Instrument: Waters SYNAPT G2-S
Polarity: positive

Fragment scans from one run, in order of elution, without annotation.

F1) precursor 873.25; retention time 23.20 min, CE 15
productMz = { 54.68, 55.19, 70.05, 113.51, 131.05, 147.53, 336.65, 340.04, 385.69, 487.62, 525.54, 614.82, 838.57, 868.88 };
intensity = { 57, 66, 57, 91, 85, 57, 58, 58, 88, 52, 59, 59, 100, 77 };

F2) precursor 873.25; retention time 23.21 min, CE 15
productMz = { 90.27, 196.93, 339.04, 342.04, 366.02, 380.86, 429.09, 447.04, 447.54, 475.02, 507.56, 554.95, 635.97, 741.42 };
intensity = { 64, 47, 42, 39, 100, 46, 43, 73, 81, 48, 43, 92, 47, 41 };

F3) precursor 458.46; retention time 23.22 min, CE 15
productMz = { 52.95, 77.98, 86.84, 141.79, 181.92, 212.23, 227.92, 290.62, 316.05, 328.35, 350.90, 366.40, 437.29, 458.46 };
intensity = { 18, 20, 13, 14, 16, 36, 21, 13, 15, 12, 17, 38, 16, 100 };

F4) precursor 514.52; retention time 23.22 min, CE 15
productMz = { 157.37, 192.64, 226.24, 240.13, 240.26, 240.27, 240.27, 241.26, 365.25, 417.15, 422.46, 423.47, 450.75, 514.52 };
intensity = { 5, 7, 6, 5, 16, 9, 5, 6, 8, 5, 40, 10, 8, 100 };

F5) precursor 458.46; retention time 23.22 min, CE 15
productMz = { 91.05, 148.07, 163.07, 212.23, 213.24, 327.89, 341.89, 366.40, 367.41, 370.42, 393.98, 458.27, 458.46, 458.56 };
intensity = { 14, 11, 12, 42, 20, 11, 9, 100, 30, 9, 9, 9, 100, 12 };

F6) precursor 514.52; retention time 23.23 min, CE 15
productMz = { 240.26, 241.26, 249.52, 262.68, 263.67, 265.75, 323.93, 382.03, 396.96, 422.46, 422.48, 423.47, 424.47, 514.52 };
intensity = { 18, 4, 5, 4, 4, 5, 5, 4, 4, 39, 15, 18, 5, 100 };

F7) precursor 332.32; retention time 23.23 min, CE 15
productMz = { 50.77, 63.70, 63.73, 69.18, 91.05, 92.58, 99.72, 109.20, 135.24, 240.26, 241.27, 300.46, 314.38, 332.32 };
intensity = { 2, 4, 2, 3, 26, 2, 2, 3, 2, 48, 14, 2, 3, 100 };

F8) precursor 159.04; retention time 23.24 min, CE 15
productMz = { 50.77, 53.28, 68.05, 72.27, 73.74, 86.98, 86.99, 117.03, 120.06, 131.01, 147.07 };
intensity = { 36, 64, 31, 42, 42, 23, 31, 36, 100, 44, 73 };

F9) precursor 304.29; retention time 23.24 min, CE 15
productMz = { 57.99, 58.06, 80.08, 91.05, 92.06, 138.95, 212.23, 213.24, 214.23, 247.30, 263.77, 293.04, 304.29, 304.30 };
intensity = { 6, 6, 6, 37, 7, 7, 50, 6, 5, 5, 6, 10, 14, 100 };

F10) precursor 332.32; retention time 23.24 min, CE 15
productMz = { 91.05, 138.95, 240.26, 241.26, 242.27, 332.32 };
intensity = { 26, 3, 47, 6, 2, 100 };

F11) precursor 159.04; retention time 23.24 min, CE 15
productMz = { 84.97, 103.02, 117.00, 130.28, 131.01 };
intensity = { 37, 36, 100, 33, 98 };

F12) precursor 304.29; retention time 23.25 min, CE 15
productMz = { 91.05, 138.94, 212.23, 212.30, 212.58, 213.23, 265.01, 267.38, 280.31, 304.29, 304.30 };
intensity = { 100, 5, 73, 7, 7, 4, 8, 5, 11, 41, 41 };

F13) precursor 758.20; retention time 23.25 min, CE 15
productMz = { 147.06, 207.03, 221.08, 281.05, 282.04, 282.05, 326.96, 341.01, 342.01, 355.06, 415.03, 430.08, 503.10, 758.20 };
intensity = { 19, 22, 35, 100, 12, 22, 14, 49, 14, 20, 16, 13, 19, 19 };

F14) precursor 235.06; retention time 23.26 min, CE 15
productMz = { 86.69, 95.69, 119.96, 122.78, 125.07, 150.87, 152.11, 179.13, 224.60 };
intensity = { 50, 97, 42, 50, 66, 63, 55, 60, 100 };

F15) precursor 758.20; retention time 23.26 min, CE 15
productMz = { 73.05, 147.06, 207.03, 221.08, 281.04, 282.04, 283.04, 326.96, 341.01, 355.06, 415.03, 429.08, 503.10, 758.21 };
intensity = { 14, 19, 19, 36, 100, 27, 21, 21, 47, 24, 16, 15, 19, 20 };

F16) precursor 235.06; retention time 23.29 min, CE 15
productMz = { 136.11, 138.95, 139.21, 158.10, 162.11, 219.04, 235.05 };
intensity = { 33, 33, 52, 28, 100, 45, 31 };

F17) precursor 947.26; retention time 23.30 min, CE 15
productMz = { 205.79, 299.44, 330.32, 375.26, 457.68, 519.61, 586.50, 590.37, 678.37, 708.51, 719.42, 830.41, 919.65, 928.14 };
intensity = { 88, 62, 64, 67, 70, 67, 100, 79, 73, 80, 62, 60, 63, 76 };

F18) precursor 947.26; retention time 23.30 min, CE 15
productMz = { 91.04, 339.09, 388.04, 450.63, 512.86, 542.05, 601.15, 652.00, 762.23, 826.76, 829.71, 851.99, 884.93, 909.39 };
intensity = { 100, 54, 48, 75, 47, 56, 41, 48, 40, 59, 41, 44, 40, 42 };

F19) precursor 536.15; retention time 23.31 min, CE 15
productMz = { 73.05, 84.42, 147.06, 265.02, 266.02, 278.38, 281.05, 282.04, 286.56, 341.01, 376.92, 416.02, 417.03, 525.56 };
intensity = { 7, 9, 42, 13, 8, 9, 100, 25, 13, 10, 12, 7, 8, 9 };

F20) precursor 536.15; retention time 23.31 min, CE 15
productMz = { 147.06, 147.07, 207.02, 248.98, 251.98, 265.01, 281.05, 282.04, 282.05, 283.04, 326.96, 327.96, 415.03, 416.02 };
intensity = { 23, 42, 13, 24, 12, 19, 100, 29, 30, 18, 26, 12, 15, 13 };

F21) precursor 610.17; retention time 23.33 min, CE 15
productMz = { 73.04, 221.08, 223.08, 266.99, 267.99, 281.04, 282.04, 355.06, 356.06, 357.06, 358.06, 400.98, 401.98, 610.17 };
intensity = { 12, 51, 11, 61, 21, 61, 16, 100, 51, 20, 11, 33, 11, 15 };

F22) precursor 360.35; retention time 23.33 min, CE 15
productMz = { 91.05, 92.06, 98.76, 120.09, 167.74, 198.22, 267.18, 268.30, 269.30, 326.31, 343.18, 344.48, 360.35 };
intensity = { 18, 9, 4, 6, 3, 2, 2, 56, 10, 8, 3, 3, 100 };

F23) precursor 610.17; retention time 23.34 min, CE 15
productMz = { 73.05, 147.06, 221.08, 266.99, 268.00, 281.04, 326.96, 327.96, 355.06, 356.06, 357.06, 400.97, 415.03, 610.17 };
intensity = { 10, 24, 44, 76, 16, 52, 9, 9, 100, 37, 23, 22, 9, 10 };

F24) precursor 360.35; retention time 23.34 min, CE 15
productMz = { 75.95, 91.05, 148.40, 206.61, 268.29, 269.30, 279.13, 360.35 };
intensity = { 4, 44, 4, 5, 88, 12, 4, 100 };

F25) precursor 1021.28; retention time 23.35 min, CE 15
productMz = { 134.75, 208.68, 239.80, 327.40, 392.45, 426.32, 487.88, 688.66, 764.60, 809.53, 848.06, 863.33, 910.00, 1012.21 };
intensity = { 100, 92, 83, 85, 94, 83, 92, 80, 98, 83, 94, 96, 91, 98 };

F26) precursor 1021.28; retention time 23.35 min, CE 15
productMz = { 123.11, 161.43, 161.55, 234.99, 398.63, 434.59, 466.24, 477.27, 693.85, 705.08, 748.79, 790.99, 929.48, 1021.28 };
intensity = { 74, 63, 73, 70, 69, 58, 73, 76, 58, 73, 63, 57, 78, 100 };

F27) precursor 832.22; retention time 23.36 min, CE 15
productMz = { 147.06, 207.02, 221.08, 222.08, 266.99, 281.04, 283.04, 341.01, 355.06, 356.07, 403.13, 415.03, 832.21, 832.23 };
intensity = { 11, 24, 54, 11, 28, 69, 17, 40, 100, 39, 15, 15, 35, 19 };

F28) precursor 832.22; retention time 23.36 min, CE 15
productMz = { 147.06, 207.03, 221.08, 266.99, 281.04, 282.05, 326.96, 341.01, 355.06, 356.06, 357.06, 400.98, 402.98, 832.22 };
intensity = { 22, 19, 62, 33, 74, 13, 12, 18, 100, 44, 11, 13, 13, 39 };

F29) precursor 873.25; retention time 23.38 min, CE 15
productMz = { 50.43, 52.13, 55.66, 99.43, 119.63, 129.54, 138.43, 162.65, 262.05, 264.38, 456.08, 723.39, 754.34, 769.39 };
intensity = { 68, 61, 62, 67, 62, 64, 63, 100, 60, 63, 73, 70, 63, 78 };

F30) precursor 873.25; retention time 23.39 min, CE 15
productMz = { 339.04, 340.03, 355.24, 397.80, 445.04, 445.53, 447.53, 501.52, 533.47, 622.17, 698.60, 698.99, 793.88, 840.93 };
intensity = { 65, 87, 79, 100, 55, 59, 56, 64, 56, 67, 76, 67, 90, 64 };
